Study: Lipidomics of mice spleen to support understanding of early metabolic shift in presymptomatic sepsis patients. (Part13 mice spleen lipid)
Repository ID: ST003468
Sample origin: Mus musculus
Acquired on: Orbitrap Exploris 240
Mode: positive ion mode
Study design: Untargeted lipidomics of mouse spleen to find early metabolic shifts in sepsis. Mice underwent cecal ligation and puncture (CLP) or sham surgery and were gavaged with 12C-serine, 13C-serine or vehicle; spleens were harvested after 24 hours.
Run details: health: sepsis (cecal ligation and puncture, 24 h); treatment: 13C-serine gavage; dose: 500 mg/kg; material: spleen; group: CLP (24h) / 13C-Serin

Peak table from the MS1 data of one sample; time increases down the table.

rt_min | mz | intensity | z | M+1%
7.67 | 297.082 | 3.9e5 | - | -
7.69 | 818.278 | 4.3e6 | 1 | 84
7.69 | 797.161 | 2.7e6 | 1 | 69
7.69 | 783.186 | 1.5e6 | 1 | 54
7.69 | 802.244 | 9.8e5 | - | -
7.69 | 803.249 | 8.2e5 | - | -
7.69 | 790.248 | 7.5e5 | - | -
7.69 | 726.166 | 3.7e5 | - | -
7.70 | 864.286 | 4.2e5 | - | -
7.71 | 781.187 | 2.2e6 | - | -
7.71 | 822.278 | 6.4e5 | - | -
7.72 | 690.508 | 1.1e6 | 1 | 47
7.72 | 747.258 | 5.4e5 | - | -
7.72 | 791.249 | 4.5e5 | 1 | 59
7.74 | 860.614 | 6.1e5 | - | -
7.74 | 597.557 | 4.4e5 | - | -
7.76 | 574.481 | 6.2e5 | 1 | 43
7.76 | 625.588 | 4.4e5 | - | -
7.78 | 724.529 | 5.6e5 | 1 | 48
7.79 | 710.511 | 5.3e5 | - | -
7.79 | 955.755 | 4.9e5 | - | -
7.79 | 1001.269 | 3.9e5 | - | -
7.81 | 722.163 | 3.7e5 | - | -
7.82 | 742.282 | 9.8e5 | 1 | 62
7.82 | 689.216 | 5.5e5 | 1 | 50
7.82 | 721.163 | 4.4e5 | - | -
7.83 | 728.266 | 3.3e6 | 1 | 75
7.83 | 717.590 | 2.2e6 | 1 | 51
7.83 | 704.559 | 6.1e5 | 1 | 47
7.83 | 950.801 | 5.0e5 | 1 | 69
7.83 | 730.574 | 4.3e5 | - | -
7.83 | 969.262 | 3.6e5 | - | -
7.83 | 826.490 | 3.6e5 | - | -
7.84 | 686.219 | 2.1e6 | 1 | 65
7.84 | 810.523 | 5.9e5 | 1 | 56
7.84 | 940.227 | 4.6e5 | 1 | 83
7.85 | 854.228 | 2.7e6 | - | -
7.85 | 820.585 | 2.1e6 | - | -
7.85 | 791.544 | 1.6e6 | - | -
7.85 | 784.659 | 1.5e6 | 1 | 43
7.85 | 880.261 | 1.3e6 | 1 | 74
7.85 | 894.275 | 7.4e5 | - | -
7.85 | 816.593 | 6.9e5 | 1 | 43
7.85 | 896.275 | 6.1e5 | 1 | 51
7.85 | 817.194 | 4.2e5 | - | -
7.85 | 818.193 | 3.8e5 | 1 | 72
7.86 | 908.293 | 1.2e6 | - | -
7.86 | 593.159 | 1.0e6 | - | -
7.86 | 594.157 | 6.7e5 | 1 | 62
7.86 | 892.544 | 4.3e5 | - | -
7.86 | 371.241 | 4.2e5 | - | -
7.87 | 909.294 | 1.2e6 | 1 | 77
7.87 | 836.198 | 5.5e5 | - | -
7.87 | 858.186 | 3.6e5 | - | -
7.87 | 857.186 | 3.6e5 | - | -
7.87 | 824.472 | 3.6e5 | 1 | 55
7.88 | 852.230 | 4.5e6 | 1 | 74
7.88 | 855.230 | 1.6e6 | 1 | 53
7.88 | 912.198 | 1.3e6 | 1 | 75
7.88 | 821.588 | 1.2e6 | 1 | 37
7.88 | 868.539 | 8.1e5 | 1 | 55
7.88 | 813.609 | 6.1e5 | 1 | 54
7.88 | 762.600 | 5.3e5 | 1 | 66
7.88 | 873.161 | 3.9e5 | 1 | 85
7.89 | 822.541 | 4.0e6 | 1 | 44
7.89 | 762.504 | 2.2e6 | 1 | 45
7.89 | 856.583 | 2.1e6 | 1 | 54
7.89 | 816.550 | 1.7e6 | 1 | 64
7.89 | 1480.039 | 8.5e5 | 1 | 91
7.89 | 872.555 | 7.4e5 | 1 | 36
7.89 | 778.473 | 6.0e5 | 1 | 41
7.89 | 895.275 | 5.8e5 | - | -
7.89 | 968.258 | 4.4e5 | - | -
7.89 | 891.544 | 3.9e5 | - | -
7.89 | 807.068 | 3.7e5 | - | -
7.89 | 940.545 | 3.6e5 | - | -
7.90 | 746.571 | 6.4e5 | - | -
7.90 | 411.770 | 4.9e5 | 2 | 52
7.90 | 968.541 | 3.9e5 | - | -
7.91 | 987.221 | 3.6e5 | - | -
7.92 | 774.545 | 5.6e5 | 1 | 80
7.92 | 843.636 | 5.1e5 | 1 | 38
7.96 | 761.201 | 1.2e6 | - | -
7.97 | 862.622 | 4.0e5 | - | -
7.99 | 794.600 | 2.1e6 | - | -
7.99 | 860.616 | 2.0e6 | - | -
8.00 | 941.285 | 9.8e5 | - | -
8.00 | 762.200 | 9.6e5 | - | -
8.00 | 1222.198 | 9.4e5 | - | -
8.00 | 1164.137 | 9.1e5 | - | -
8.00 | 269.979 | 5.2e5 | - | -
8.01 | 716.523 | 8.2e5 | - | -
8.01 | 248.059 | 6.6e5 | - | -
8.02 | 949.196 | 2.4e6 | - | -
8.02 | 938.286 | 2.1e6 | - | -
8.02 | 308.026 | 1.8e6 | - | -
8.02 | 760.202 | 1.8e6 | - | -
8.02 | 861.619 | 1.1e6 | - | -
8.02 | 341.018 | 1.0e6 | - | -
8.02 | 1220.199 | 7.2e5 | - | -
